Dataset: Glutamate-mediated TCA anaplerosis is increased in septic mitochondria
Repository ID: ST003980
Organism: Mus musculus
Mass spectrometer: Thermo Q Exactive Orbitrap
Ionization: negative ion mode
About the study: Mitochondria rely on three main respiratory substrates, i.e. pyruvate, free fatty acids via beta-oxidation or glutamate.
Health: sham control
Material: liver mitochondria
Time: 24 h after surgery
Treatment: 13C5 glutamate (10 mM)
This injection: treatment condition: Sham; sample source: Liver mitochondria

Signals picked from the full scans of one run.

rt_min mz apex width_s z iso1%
14.69 214.182 2.8e6 8 - -
14.70 101.025 1.3e6 62 - -
14.70 145.015 1.2e6 10 - -
14.70 99.009 3.2e5 234 - -
14.70 119.035 2.7e5 7 - -
14.74 150.031 2.2e6 4 - -
14.74 205.074 4.1e5 8 - -
14.76 105.038 1.2e6 9 - -
14.77 172.013 6.9e5 8 - -
14.77 151.063 2.9e5 4 - -
14.77 254.017 2.7e5 7 - -
14.78 150.031 2.5e6 6 - -
14.78 119.035 2.3e5 2 - -
14.81 293.115 3.7e6 11 1 15
14.81 298.132 5.6e5 11 1 11
14.82 145.015 1.8e6 10 - -
14.82 101.025 1.6e6 142 - -
14.82 166.997 4.3e5 11 - -
14.82 119.035 2.8e5 10 - -
14.87 151.063 2.5e5 6 - -
14.90 186.114 3.8e5 39 - -
14.93 332.126 2.1e5 9 1 16
15.00 151.063 2.6e5 15 - -
15.01 343.132 2.0e5 16 1 18
15.02 261.129 3.1e6 17 1 11
15.04 307.167 2.7e5 16 - -
15.06 245.079 6.7e5 8 - -
15.07 119.035 2.7e5 7 - -
15.12 259.094 8.1e5 8 1 10
15.13 264.111 3.0e5 8 - -
15.14 103.040 4.2e6 4 - -
15.16 200.946 1.1e6 66 - -
15.16 178.964 5.0e5 38 - -
15.18 216.910 1.1e6 29 - -
15.18 119.035 3.1e5 4 - -
15.20 194.928 3.5e5 14 - -
15.20 336.860 3.2e5 25 - -
15.20 344.220 2.5e5 17 - -
15.21 88.988 7.4e5 19 - -
15.21 238.892 3.3e5 33 - -
15.21 151.040 2.3e5 29 - -
15.21 358.842 2.3e5 26 - -
15.22 131.072 1.2e6 21 1 6
15.22 115.040 7.9e5 57 - -
15.22 118.942 4.8e5 33 - -
15.22 260.874 3.9e5 36 - -
15.22 282.949 3.6e5 71 - -
15.23 205.036 2.7e5 20 - -
15.25 170.992 2.0e5 29 - -
15.28 214.182 3.1e6 41 - -
15.28 151.063 2.1e5 7 - -
15.28 213.075 2.0e5 12 - -
15.29 113.022 1.0e6 184 - -
15.29 296.185 2.2e5 134 - -
15.31 345.144 4.6e5 14 1 18
15.31 151.063 2.3e5 14 - -
15.35 332.126 1.1e6 10 1 17
15.35 354.108 2.0e5 9 1 20
15.38 265.084 5.5e5 8 1 11
15.44 318.111 5.2e5 10 1 19
15.45 119.035 2.8e5 9 - -
15.51 148.953 4.2e6 7 - -
15.51 159.067 3.4e5 17 - -
15.52 357.090 9.8e5 12 1 15
15.53 280.160 1.2e6 35 - -
15.53 558.066 9.3e5 9 1 17
15.55 580.048 2.3e5 10 1 25
15.60 145.087 2.8e6 12 - -
15.60 462.033 9.8e5 12 - -
15.60 379.137 6.6e5 9 1 15
15.60 464.032 4.3e5 11 1 13
15.60 538.019 3.1e5 10 1 15
15.60 560.001 2.5e5 13 1 18
15.60 283.030 2.4e5 197 1 11
15.61 201.026 1.2e6 238 1 9
15.61 119.035 2.8e5 7 - -
15.61 151.063 2.2e5 7 - -
15.68 151.063 2.0e5 4 - -
15.69 119.035 2.8e5 10 - -
15.71 177.041 4.1e5 21 - -
15.71 224.130 2.0e5 28 - -
15.76 175.098 3.1e6 7 - -
15.76 129.092 1.2e6 16 - -
15.76 173.082 1.1e6 40 1 8
15.78 255.086 3.1e5 15 1 10
15.82 159.894 2.7e5 23 - -
15.84 246.982 3.3e5 118 - -
15.84 119.035 2.7e5 7 - -
15.84 151.063 2.2e5 27 - -
15.85 162.894 4.2e5 24 - -
15.85 338.130 3.3e5 8 - -
15.86 103.040 4.0e6 4 - -
15.86 160.893 3.0e5 23 - -
15.86 156.895 2.5e5 23 - -
15.87 333.114 6.9e5 11 1 16
15.88 164.890 2.4e5 23 - -
15.95 103.040 4.3e6 2 - -
15.96 161.082 4.0e5 18 1 7
16.08 175.098 3.8e6 21 1 9
16.11 119.035 2.4e5 7 - -
16.24 119.035 2.6e5 8 - -
16.24 151.063 2.0e5 11 - -
16.33 227.091 2.8e6 19 1 10
16.34 73.030 8.6e5 42 - -
16.34 135.046 2.7e5 73 - -
16.34 119.035 2.7e5 14 - -
16.36 309.094 3.5e5 36 - -
16.36 129.020 3.2e5 16 - -
16.39 173.010 5.2e5 11 1 6
16.39 178.051 2.3e5 17 - -
16.41 111.009 3.6e5 15 - -
16.41 138.020 3.0e5 24 - -
16.42 191.020 2.5e6 12 1 6
16.43 302.152 2.8e5 11 1 18
16.46 243.136 7.4e5 12 - -
16.47 314.210 2.5e5 19 - -
16.51 143.035 2.4e5 28 - -
16.59 368.243 3.4e5 27 1 19
16.62 214.182 2.6e6 134 - -
16.65 110.976 1.2e6 178 - -
16.66 300.194 2.0e5 13 - -
16.67 157.087 5.2e5 212 1 10
16.69 327.136 1.2e6 22 1 20
16.82 145.087 2.3e6 23 - -
16.91 191.020 6.1e5 11 - -
16.92 119.035 2.7e5 52 - -
16.97 159.103 3.8e6 34 - -
17.00 121.030 2.4e6 22 1 8
17.02 159.103 4.3e6 3 - -
17.03 111.082 1.1e6 28 - -
17.03 155.072 4.6e5 37 - -
17.03 237.075 2.0e5 28 - -
17.04 172.098 9.0e5 43 - -
17.07 103.040 4.2e6 7 - -
17.10 159.103 4.5e6 4 - -
17.12 127.077 3.2e5 38 - -
17.18 103.040 4.3e6 5 - -
17.21 325.175 3.3e5 16 - -
17.29 103.040 3.8e6 4 - -
17.30 320.163 2.4e5 13 1 21
17.33 103.040 3.8e6 9 - -
17.35 103.040 3.7e6 2 - -
17.35 385.247 2.3e5 13 - -
17.53 103.040 4.2e6 8 - -
17.53 119.035 2.3e5 5 - -
17.58 110.976 1.3e6 76 - -
17.58 163.004 2.6e5 7 - -
17.58 119.035 2.3e5 11 - -
17.59 103.040 3.7e6 4 - -
17.78 119.035 2.3e5 7 - -
17.79 94.030 7.9e5 4 - -
17.80 323.110 1.0e6 40 1 12
17.80 288.183 2.7e5 72 - -
17.81 75.009 7.1e5 3 - -
17.81 159.100 6.3e5 8 - -
17.81 146.025 4.9e5 11 - -
17.82 342.199 4.6e5 12 - -
17.84 103.040 3.7e6 7 - -
17.87 285.133 2.7e5 18 - -
17.88 115.921 6.2e5 23 - -
17.88 119.035 3.0e5 5 - -
17.89 214.182 1.6e6 3 - -
17.92 214.182 1.5e6 2 - -
17.96 105.038 5.3e5 10 - -
17.96 119.035 2.2e5 9 - -
17.99 94.030 6.8e5 3 - -
17.99 134.048 5.7e5 3 - -
18.00 103.040 3.5e6 12 - -
18.00 214.182 1.6e6 8 - -
18.04 295.113 1.1e6 10 1 14
18.04 94.030 7.3e5 6 - -
18.04 134.048 6.3e5 5 - -
18.09 286.240 2.4e6 44 - -
18.11 103.040 3.6e6 2 - -
18.11 341.195 2.8e6 16 - -
18.11 110.976 1.1e6 7 - -
18.11 88.049 6.7e5 33 - -
18.11 134.048 5.6e5 2 - -
18.11 105.038 5.3e5 3 - -
18.12 214.182 1.6e6 5 - -
18.12 287.243 4.2e5 42 1 9
18.14 423.199 5.1e5 16 1 20
18.15 319.214 7.4e5 16 - -
18.16 94.030 8.1e5 9 - -
18.16 134.048 5.9e5 4 - -
18.16 146.025 4.7e5 9 - -
18.16 155.072 4.0e5 34 - -
18.17 214.182 1.4e6 3 - -
18.17 105.038 5.2e5 2 - -
18.20 105.038 4.6e5 5 - -
18.22 145.087 2.5e6 10 - -
18.22 159.107 6.3e5 11 - -
18.25 214.182 1.5e6 4 - -
18.29 145.087 4.2e6 4 - -
18.29 119.035 2.2e5 5 - -
18.31 103.040 3.7e6 7 - -
18.45 103.040 4.1e6 14 - -
18.54 295.113 5.6e5 10 1 19
18.55 119.035 2.6e5 22 - -
18.55 174.060 2.0e5 11 - -
18.56 73.030 5.5e5 44 - -
18.58 316.168 2.5e5 11 1 18
18.63 142.124 6.2e5 61 1 7
18.63 227.091 9.6e5 27 1 10
18.64 103.040 4.0e6 8 - -
18.71 263.141 1.4e6 10 1 14
18.71 165.020 1.2e6 15 - -
18.71 121.030 1.2e6 205 - -
18.71 119.035 2.5e5 5 - -
18.80 144.067 4.4e5 40 - -
18.81 119.035 2.1e5 4 - -
18.85 119.035 2.2e5 4 - -
18.86 103.040 4.0e6 4 - -
18.90 110.976 1.4e6 51 - -
18.91 89.025 8.8e5 211 - -
18.91 75.009 8.5e5 71 - -
18.94 103.040 4.1e6 2 - -
19.02 119.035 2.8e5 11 - -
19.03 174.114 5.0e5 55 - -
19.10 150.002 5.6e5 40 - -
19.15 170.083 9.9e5 16 - -
19.15 359.160 9.3e5 9 1 18
19.17 316.168 9.7e5 9 1 19
19.19 226.055 2.9e5 203 - -
19.20 119.035 2.7e5 9 - -
19.21 358.236 1.9e5 15 - -
19.28 342.241 6.0e5 10 1 16
19.31 175.098 2.5e6 16 1 9
19.32 214.182 2.4e6 64 - -
19.32 119.035 2.4e5 7 - -
19.32 99.007 2.3e5 51 - -
19.33 378.205 2.2e5 14 - -
19.35 345.277 2.5e5 11 1 22
19.36 119.035 2.1e5 17 - -
19.37 113.022 6.5e5 56 - -
19.37 241.193 3.9e5 7 1 13
19.37 415.319 3.3e5 8 1 26
19.37 388.229 2.9e5 8 - -
19.37 374.213 2.7e5 9 1 22
19.37 283.240 2.0e5 8 1 20
19.38 359.160 6.8e5 9 - -
19.38 227.177 3.0e5 11 - -
19.38 285.256 2.4e5 10 - -
19.38 356.257 2.4e5 7 1 19
19.39 181.010 3.9e5 44 - -
19.40 246.982 2.8e5 47 - -
19.40 141.014 2.2e5 15 - -
19.42 156.991 2.9e5 55 - -
19.43 223.021 3.1e6 81 1 7
19.43 305.024 2.3e6 57 1 11
19.43 387.027 1.1e6 39 1 11
19.43 350.152 2.5e5 16 1 23
19.43 427.020 2.3e5 12 - -
19.44 127.002 1.5e6 123 - -
19.44 345.017 7.1e5 11 1 10
19.44 263.013 5.8e5 17 1 8
19.44 469.031 2.7e5 29 - -
19.44 291.008 2.6e5 47 - -
19.44 241.070 2.3e5 11 - -
19.45 283.030 2.8e6 16 1 5
19.45 365.033 1.4e6 14 1 12
19.45 447.037 5.9e5 12 1 17
19.45 269.014 2.0e5 19 - -
19.46 202.027 1.3e6 17 1 17
19.48 284.030 2.8e5 14 - -
19.49 301.115 2.8e5 15 - -
19.49 325.018 2.4e5 18 - -
19.49 311.061 2.2e5 13 - -
19.50 383.119 3.2e5 18 1 15
19.51 174.993 3.5e5 24 - -
19.51 229.058 3.5e5 17 1 14
19.51 359.016 2.4e5 12 - -
19.51 185.031 2.4e5 19 - -
19.52 381.011 1.4e6 22 - -
19.52 189.980 2.8e5 21 - -
19.52 209.005 2.4e5 58 - -
19.52 339.000 2.4e5 25 - -
19.52 327.056 1.9e5 19 - -
19.53 202.988 6.3e5 22 - -
19.53 237.075 5.6e5 16 1 11
19.53 155.072 4.4e5 28 1 11
19.54 299.007 2.5e6 24 1 9
19.54 111.082 1.2e6 21 1 7
19.54 189.009 1.1e6 25 1 6
19.54 105.038 7.2e5 203 - -
19.54 187.010 5.2e5 15 - -
19.54 87.009 4.5e5 233 - -
19.54 236.993 2.2e5 18 - -
19.55 220.997 2.7e5 24 - -
19.56 261.030 3.2e5 27 - -
19.57 463.014 4.6e5 20 - -
19.58 218.007 8.1e5 23 - -
19.58 317.093 4.4e5 24 - -
19.58 245.035 3.2e5 24 - -
19.58 399.097 2.8e5 25 1 21
19.58 267.047 2.4e5 75 - -
19.61 115.921 1.0e6 146 - -
19.61 116.929 6.2e5 185 - -
19.61 126.905 5.1e5 116 - -
19.61 99.926 2.0e5 140 - -
19.62 127.015 1.4e6 251 1 5
19.66 196.026 4.2e5 9 1 9
19.72 119.035 2.0e5 3 - -
19.74 137.025 1.1e6 17 1 6
19.74 93.035 7.3e5 17 1 7
19.74 240.125 2.7e5 17 1 15
19.75 170.083 1.3e6 18 - -
19.78 135.046 2.9e5 17 - -
19.79 127.077 8.0e5 12 1 9
19.80 171.067 1.2e6 12 1 9
19.85 119.035 2.0e5 7 - -
20.00 357.313 2.2e5 23 1 26
20.01 185.044 1.3e6 123 - -
20.02 169.049 5.2e5 130 - -
20.02 119.035 2.0e5 5 - -
20.05 296.185 4.2e5 100 - -
20.08 119.035 2.1e5 4 - -
20.13 94.030 1.1e6 324 - -
20.15 96.960 1.9e6 133 - -
20.15 311.141 1.4e6 14 1 19
20.16 101.025 9.2e5 220 - -
20.16 100.934 2.2e5 133 - -
20.19 197.096 2.2e5 73 - -
20.19 119.035 2.2e5 8 - -
20.24 214.182 3.8e6 86 1 13
20.24 169.087 4.1e5 33 1 11
20.24 200.946 3.9e5 110 - -
20.25 282.949 2.3e5 110 - -
20.27 144.103 8.2e5 57 - -
20.27 221.140 6.2e5 84 - -
20.28 321.229 3.7e5 80 - -
20.29 173.082 3.3e5 91 1 9
20.29 241.074 2.8e5 10 1 14
20.30 183.103 4.7e5 14 1 14
20.34 172.098 7.1e5 101 - -
20.48 244.156 3.4e6 14 1 13
20.48 203.129 1.1e6 95 - -
20.50 326.159 2.5e5 12 - -
20.52 119.035 2.0e5 7 - -
20.56 213.965 3.0e5 8 - -
20.58 119.035 2.5e5 5 - -
20.58 161.046 1.9e5 354 - -
20.61 228.198 2.9e5 134 1 19
20.66 198.114 1.9e6 12 - -
20.66 404.188 2.9e5 10 - -
20.66 390.172 2.3e5 10 - -
20.71 119.035 2.1e5 8 - -
20.73 686.142 9.2e5 8 1 24
20.73 300.219 3.8e5 15 1 17
20.74 708.124 3.3e5 8 1 24
20.75 187.098 4.1e6 5 1 11
20.76 241.107 3.4e6 4 - -
20.76 125.097 6.8e5 32 - -
20.77 209.080 1.9e6 10 1 10
20.79 291.084 4.0e5 11 1 13
20.82 151.077 3.0e5 11 - -
20.90 119.035 1.9e5 2 - -
20.92 411.397 3.9e5 18 1 27
20.92 163.004 2.6e5 4 - -
20.97 110.976 2.3e6 116 - -
20.98 253.107 2.9e6 19 - -
20.98 201.026 1.3e6 32 - -
20.98 285.133 9.1e5 23 - -
20.98 119.035 2.0e5 12 - -
20.99 193.085 7.9e5 18 1 10
20.99 335.110 5.5e5 20 1 14
21.02 135.045 3.5e6 2 - -
21.02 113.097 3.0e5 12 - -
21.03 110.976 2.4e6 36 - -
21.03 280.160 3.4e5 134 - -
21.03 183.103 3.2e5 12 1 10
21.04 254.110 3.4e5 17 - -
21.08 217.049 1.6e6 8 1 11
21.08 186.114 5.9e5 16 - -
21.09 256.229 1.2e6 17 1 16
21.09 209.068 2.8e5 98 - -
21.09 165.979 2.7e5 16 - -
21.09 300.255 2.1e5 18 - -
21.13 244.156 9.0e5 15 1 16
21.19 119.035 2.0e5 5 - -
21.20 287.243 2.6e5 122 - -
21.22 103.040 3.7e6 2 - -
21.26 269.089 3.3e5 122 1 9
21.26 173.119 2.4e5 11 - -
21.26 173.130 2.3e5 154 - -
21.27 119.035 2.1e5 8 - -
21.28 168.067 3.2e5 36 - -
21.30 273.035 3.7e5 7 1 14
21.36 375.280 2.8e5 25 - -
21.36 125.061 2.7e5 26 - -
21.36 119.035 2.3e5 3 - -
21.40 399.324 1.3e6 31 - -
21.40 214.146 3.1e5 11 1 18
21.40 119.035 2.3e5 6 - -
21.44 339.303 9.4e5 33 1 21
21.45 357.313 4.1e5 14 - -
21.45 400.328 3.3e5 32 - -
21.46 159.106 2.0e5 8 - -
21.49 139.077 9.7e5 11 1 8
21.49 197.119 9.0e5 18 1 13
